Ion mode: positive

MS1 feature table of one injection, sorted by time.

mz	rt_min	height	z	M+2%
591.546	16.67	1.1e2	-	-
619.574	16.67	9.8e1	-	-
637.616	16.67	7.1e1	-	-
711.608	16.67	4.4e1	-	-
628.542	16.68	1.4e2	-	-
465.400	16.68	1.0e2	-	-
469.398	16.68	1.0e2	-	-
674.625	16.68	9.9e1	-	-
624.623	16.68	8.6e1	-	-
688.636	16.68	8.1e1	-	-
453.399	16.68	8.0e1	-	-
429.227	16.68	7.7e1	-	-
533.350	16.68	7.3e1	-	-
691.639	16.68	6.8e1	-	-
718.693	16.68	5.3e1	-	-
635.398	16.68	4.2e1	-	-
182.192	16.68	3.3e1	-	-
542.416	16.68	1.3e2	-	-
495.441	16.68	1.1e2	-	-
463.384	16.68	1.1e2	-	-
645.545	16.68	1.0e2	-	-
415.287	16.68	1.0e2	-	-
475.382	16.68	9.9e1	-	-
658.605	16.68	8.6e1	-	-
744.565	16.68	8.2e1	-	-
460.361	16.68	4.9e1	-	-
754.640	16.68	3.9e1	-	-
596.589	16.69	1.3e2	-	-
551.513	16.69	1.3e2	-	-
512.502	16.69	1.3e2	-	-
530.437	16.69	1.1e2	-	-
586.510	16.69	1.1e2	-	-
559.466	16.69	9.3e1	-	-
783.553	16.69	7.4e1	-	-
616.441	16.69	7.2e1	-	-
702.662	16.69	7.1e1	-	-
581.561	16.70	1.2e2	-	-
626.523	16.70	1.0e2	-	-
655.544	16.70	7.9e1	-	-
470.449	16.70	6.2e1	-	-
419.327	16.70	5.9e1	-	-
663.636	16.70	5.7e1	-	-
716.665	16.70	4.5e1	-	-
715.554	16.70	4.4e1	-	-
758.567	16.70	4.1e1	-	-
444.328	16.70	3.6e1	-	-
322.291	16.70	3.2e1	-	-
523.476	16.71	1.3e2	-	-
640.563	16.71	9.7e1	-	-
467.415	16.71	9.5e1	-	-
502.420	16.71	6.5e1	-	-
583.582	16.71	5.9e1	-	-
456.435	16.71	4.9e1	-	-
567.538	16.72	1.2e2	-	-
597.480	16.72	6.9e1	-	-
672.622	16.72	6.8e1	-	-
556.553	16.72	5.8e1	-	-
349.282	16.72	4.7e1	-	-
385.275	16.72	4.3e1	-	-
514.515	16.72	4.3e1	-	-
506.454	16.73	1.4e2	-	-
517.425	16.73	1.1e2	-	-
479.416	16.73	1.1e2	-	-
540.432	16.73	8.1e1	-	-
625.519	16.73	7.3e1	-	-
403.289	16.73	5.4e1	-	-
557.441	16.74	1.1e2	-	-
423.339	16.74	9.8e1	-	-
638.541	16.74	6.0e1	-	-
500.501	16.74	3.8e1	-	-
389.279	16.74	3.8e1	-	-
551.503	16.74	1.3e2	-	-
643.541	16.74	1.1e2	-	-
559.469	16.74	9.9e1	-	-
545.463	16.74	9.5e1	-	-
515.412	16.74	7.6e1	-	-
672.507	16.74	6.7e1	-	-
727.582	16.74	6.0e1	-	-
584.578	16.74	5.3e1	-	-
487.367	16.75	1.1e2	-	-
291.245	16.75	5.8e1	-	-
556.565	16.75	4.9e1	-	-
421.344	16.75	4.4e1	-	-
513.511	16.75	4.3e1	-	-
409.348	16.75	4.3e1	-	-
832.623	16.75	4.1e1	-	-
689.649	16.75	4.0e1	-	-
366.310	16.76	8.2e1	-	-
631.562	16.76	8.1e1	-	-
677.642	16.76	6.5e1	-	-
427.386	16.76	4.1e1	-	-
730.690	16.76	3.8e1	-	-
393.305	16.77	1.2e2	-	-
605.545	16.77	1.1e2	-	-
575.503	16.77	1.1e2	-	-
645.571	16.77	9.8e1	-	-
627.508	16.77	8.7e1	-	-
502.410	16.77	8.6e1	-	-
704.672	16.77	6.8e1	-	-
313.232	16.77	6.5e1	-	-
473.353	16.78	1.0e2	-	-
698.594	16.78	9.7e1	-	-
674.631	16.78	9.6e1	-	-
585.466	16.78	9.6e1	-	-
569.445	16.78	9.0e1	-	-
470.457	16.78	5.5e1	-	-
659.605	16.78	5.4e1	-	-
444.335	16.78	4.3e1	-	-
412.374	16.78	4.3e1	-	-
700.538	16.79	1.2e2	-	-
702.516	16.79	1.1e2	-	-
539.511	16.79	1.1e2	-	-
635.598	16.79	1.1e2	-	-
490.415	16.79	1.1e2	-	-
484.478	16.79	6.1e1	-	-
469.432	16.79	5.6e1	-	-
352.293	16.79	4.7e1	-	-
674.492	16.79	4.4e1	-	-
519.446	16.79	1.1e2	-	-
544.467	16.79	9.7e1	-	-
425.366	16.79	8.4e1	-	-
411.354	16.79	7.7e1	-	-
501.398	16.79	7.6e1	-	-
486.380	16.79	7.1e1	-	-
484.469	16.79	6.8e1	-	-
718.684	16.79	5.9e1	-	-
715.564	16.79	5.6e1	-	-
637.499	16.79	4.9e1	-	-
434.363	16.79	4.5e1	-	-
557.438	16.80	1.1e2	-	-
465.392	16.80	1.1e2	-	-
624.612	16.80	1.0e2	-	-
475.378	16.80	8.7e1	-	-
638.645	16.80	6.5e1	-	-
567.446	16.80	6.3e1	-	-
471.359	16.80	5.9e1	-	-
367.297	16.80	5.8e1	-	-
426.385	16.80	5.5e1	-	-
352.299	16.80	4.5e1	-	-
600.514	16.81	1.3e2	-	-
493.430	16.81	1.1e2	-	-
437.368	16.81	1.1e2	-	-
371.287	16.81	9.9e1	-	-
449.365	16.81	9.4e1	-	-
461.371	16.81	8.2e1	-	-
474.378	16.81	6.1e1	-	-
355.285	16.81	4.5e1	-	-
499.494	16.81	3.5e1	-	-
659.510	16.82	1.2e2	-	-
553.530	16.82	1.1e2	-	-
664.638	16.82	1.1e2	-	-
850.222	16.82	1.0e2	1	88
626.530	16.82	9.3e1	-	-
616.448	16.82	8.5e1	-	-
514.420	16.82	7.0e1	-	-
660.469	16.82	6.3e1	-	-
716.537	16.82	5.8e1	-	-
497.374	16.82	5.5e1	-	-
408.340	16.82	5.5e1	-	-
768.654	16.82	4.8e1	-	-
746.706	16.82	3.6e1	-	-
379.297	16.83	1.3e2	-	-
507.442	16.83	1.1e2	-	-
610.604	16.83	1.1e2	-	-
530.448	16.83	9.9e1	-	-
647.604	16.83	7.8e1	-	-
488.393	16.83	7.1e1	-	-
514.414	16.83	6.5e1	-	-
788.593	16.83	6.0e1	-	-
421.336	16.83	5.8e1	-	-
456.423	16.83	5.7e1	-	-
675.626	16.83	5.6e1	-	-
527.525	16.83	5.2e1	-	-
412.367	16.83	4.9e1	-	-
756.597	16.83	4.8e1	-	-
182.190	16.83	3.7e1	-	-
498.386	16.84	1.3e2	-	-
561.482	16.84	1.3e2	-	-
587.484	16.84	1.2e2	-	-
517.414	16.84	1.1e2	-	-
527.417	16.84	1.1e2	-	-
505.429	16.84	1.0e2	-	-
451.379	16.84	9.9e1	-	-
599.499	16.84	9.8e1	-	-
499.383	16.84	9.6e1	-	-
450.394	16.84	8.3e1	-	-
411.349	16.84	6.9e1	-	-
419.313	16.84	6.4e1	-	-
745.565	16.84	6.1e1	-	-
495.343	16.84	5.0e1	-	-
434.352	16.84	5.0e1	-	-
716.681	16.84	4.5e1	-	-
251.180	16.84	3.9e1	-	-
438.375	16.85	1.4e2	-	-
601.500	16.85	1.3e2	-	-
512.493	16.85	1.2e2	-	-
459.336	16.85	1.1e2	-	-
726.610	16.85	9.6e1	-	-
495.450	16.85	9.0e1	-	-
740.618	16.85	6.9e1	-	-
102.087	16.85	6.7e1	-	-
717.545	16.85	4.8e1	-	-
541.120	16.85	4.3e1	-	-
570.583	16.85	3.9e1	-	-
565.519	16.85	1.4e2	-	-
556.443	16.85	1.3e2	-	-
498.490	16.85	8.4e1	-	-
448.364	16.85	7.2e1	-	-
582.467	16.85	6.8e1	-	-
441.354	16.86	1.1e2	-	-
626.534	16.86	1.1e2	-	-
533.458	16.86	1.0e2	-	-
674.622	16.86	9.3e1	-	-
380.311	16.86	9.0e1	-	-
367.302	16.86	6.4e1	-	-
550.158	16.86	5.4e1	-	-
732.680	16.86	5.3e1	-	-
704.515	16.86	5.1e1	-	-
291.247	16.86	4.8e1	-	-
279.155	16.86	4.5e1	-	-
605.555	16.87	1.3e2	-	-
621.589	16.87	1.2e2	-	-
544.452	16.87	1.1e2	-	-
515.408	16.87	8.5e1	-	-
569.571	16.87	7.0e1	-	-
672.511	16.87	6.9e1	-	-
638.527	16.87	6.7e1	-	-
550.170	16.87	5.5e1	-	-
715.552	16.87	5.0e1	-	-
789.593	16.87	4.3e1	-	-
427.380	16.87	4.0e1	-	-
705.485	16.87	3.9e1	-	-
551.159	16.87	3.9e1	-	-
662.627	16.88	1.4e2	-	-
660.603	16.88	1.3e2	-	-
410.337	16.88	1.3e2	-	-
584.478	16.88	1.2e2	-	-
657.540	16.88	1.2e2	-	-
685.563	16.88	1.0e2	-	-
659.494	16.88	9.1e1	-	-
692.669	16.88	8.6e1	-	-
501.390	16.88	8.3e1	-	-
704.673	16.88	7.4e1	-	-
663.621	16.88	6.8e1	-	-
772.570	16.88	4.2e1	-	-
832.604	16.88	3.5e1	-	-
670.559	16.89	1.2e2	-	-
495.443	16.89	1.0e2	-	-
503.410	16.89	9.6e1	-	-
674.632	16.89	9.3e1	-	-
688.643	16.89	8.3e1	-	-
366.307	16.89	7.9e1	-	-
554.425	16.89	6.6e1	-	-
405.309	16.89	6.4e1	-	-
541.535	16.89	5.7e1	-	-
456.432	16.89	5.5e1	-	-
595.569	16.90	1.2e2	-	-
633.567	16.90	1.1e2	-	-
598.492	16.90	1.0e2	-	-
788.569	16.90	5.7e1	-	-
547.373	16.90	5.3e1	-	-
349.285	16.90	4.6e1	-	-
215.124	16.90	4.0e1	-	-
532.466	16.90	1.3e2	-	-
492.436	16.90	1.2e2	-	-
678.644	16.90	1.0e2	-	-
505.420	16.90	1.0e2	-	-
597.484	16.90	8.7e1	-	-
740.605	16.90	8.2e1	-	-
437.369	16.90	8.1e1	-	-
408.347	16.90	7.1e1	-	-
407.322	16.90	5.5e1	-	-
542.422	16.91	1.2e2	-	-
613.500	16.91	1.2e2	-	-
626.549	16.91	1.2e2	-	-
561.495	16.91	1.0e2	-	-
641.532	16.91	1.0e2	-	-
619.558	16.91	1.0e2	-	-
515.401	16.91	9.1e1	-	-
652.525	16.91	6.3e1	-	-
409.345	16.91	5.0e1	-	-
625.630	16.91	4.5e1	-	-
322.291	16.91	3.7e1	-	-
601.483	16.92	1.3e2	-	-
512.502	16.92	1.2e2	-	-
611.485	16.92	6.4e1	-	-
630.462	16.92	6.1e1	-	-
369.306	16.92	5.5e1	-	-
760.557	16.92	5.3e1	-	-
644.459	16.92	5.3e1	-	-
748.527	16.92	3.2e1	-	-
547.465	16.93	1.2e2	-	-
567.537	16.93	1.1e2	-	-
658.610	16.93	7.6e1	-	-
583.578	16.93	7.4e1	-	-
434.363	16.93	4.3e1	-	-
772.219	16.93	4.1e1	-	-
479.415	16.94	1.0e2	-	-
702.513	16.94	1.0e2	-	-
498.478	16.94	8.2e1	-	-
746.541	16.94	7.9e1	-	-
745.566	16.94	5.3e1	-	-
336.286	16.94	4.4e1	-	-
789.446	16.95	1.1e2	-	-
597.587	16.95	8.1e1	-	-
718.668	16.95	7.0e1	-	-
556.565	16.95	5.7e1	-	-
693.674	16.95	5.6e1	-	-
643.536	16.96	9.3e1	-	-
541.425	16.96	8.7e1	-	-
525.403	16.96	5.7e1	-	-
778.535	16.96	1.1e2	-	-
629.521	16.96	1.1e2	-	-
652.641	16.96	8.9e1	-	-
513.398	16.96	8.6e1	-	-
738.460	16.96	8.4e1	-	-
639.536	16.96	6.4e1	-	-
444.333	16.96	4.1e1	-	-
644.582	16.97	1.3e2	-	-
591.541	16.97	1.3e2	-	-
511.482	16.97	9.3e1	-	-
617.558	16.97	8.6e1	-	-
638.634	16.97	8.0e1	-	-
584.590	16.97	5.6e1	-	-
420.341	16.97	5.0e1	-	-
575.497	16.98	1.2e2	-	-
499.390	16.98	1.1e2	-	-
651.518	16.98	7.4e1	-	-
408.352	16.98	6.2e1	-	-
805.446	16.98	5.4e1	-	-
542.433	16.99	1.4e2	-	-
441.349	16.99	1.2e2	-	-
703.530	16.99	9.0e1	-	-
740.629	16.99	8.7e1	-	-
655.552	16.99	8.0e1	-	-
625.510	16.99	7.3e1	-	-
789.585	16.99	6.8e1	-	-
772.577	16.99	4.1e1	-	-
491.410	17.00	1.0e2	-	-
322.303	17.00	7.8e1	-	-
741.608	17.00	5.5e1	-	-
678.649	17.01	1.4e2	-	-
682.587	17.01	1.1e2	-	-
611.500	17.01	7.5e1	-	-
541.434	17.01	7.4e1	-	-
700.649	17.01	7.0e1	-	-
666.665	17.01	7.0e1	-	-
250.172	17.01	7.0e1	-	-
718.685	17.01	6.4e1	-	-
758.594	17.01	4.9e1	-	-
691.499	17.01	4.9e1	-	-
338.619	17.01	1.0e2	-	-
555.444	17.01	9.7e1	-	-
686.632	17.01	8.4e1	-	-
569.564	17.01	8.0e1	-	-
638.513	17.01	7.2e1	-	-
193.155	17.01	6.7e1	-	-
738.621	17.01	6.7e1	-	-
339.641	17.01	6.1e1	-	-
211.168	17.01	6.0e1	-	-
352.309	17.01	6.0e1	-	-
746.711	17.01	4.4e1	-	-
585.469	17.02	1.3e2	-	-
598.494	17.02	1.3e2	-	-
487.372	17.02	1.2e2	-	-
509.458	17.02	1.2e2	-	-
490.414	17.02	1.2e2	-	-
599.494	17.02	1.1e2	-	-
699.580	17.02	1.1e2	-	-
447.346	17.02	1.0e2	-	-
406.319	17.02	9.7e1	-	-
226.177	17.02	9.1e1	-	-
175.145	17.02	5.0e1	-	-
472.370	17.02	4.8e1	-	-
768.666	17.02	4.8e1	-	-
584.490	17.03	1.3e2	-	-
312.320	17.03	1.3e2	-	-
493.423	17.03	1.2e2	-	-
515.410	17.03	1.2e2	-	-
479.408	17.03	1.2e2	-	-
477.399	17.03	1.1e2	-	-
449.366	17.03	1.0e2	-	-
459.346	17.03	9.5e1	-	-
393.312	17.03	9.5e1	-	-
696.599	17.03	9.4e1	-	-
425.366	17.03	8.8e1	-	-
597.489	17.03	8.7e1	-	-
488.394	17.03	7.8e1	-	-
610.501	17.03	7.6e1	-	-
554.422	17.03	7.1e1	-	-
417.306	17.03	6.6e1	-	-
745.562	17.03	6.5e1	-	-
266.167	17.03	4.5e1	-	-
431.324	17.03	4.3e1	-	-
368.305	17.03	4.0e1	-	-
251.181	17.03	3.6e1	-	-
629.522	17.04	1.3e2	-	-
712.608	17.04	1.2e2	-	-
449.372	17.04	1.1e2	-	-
476.403	17.04	9.7e1	-	-
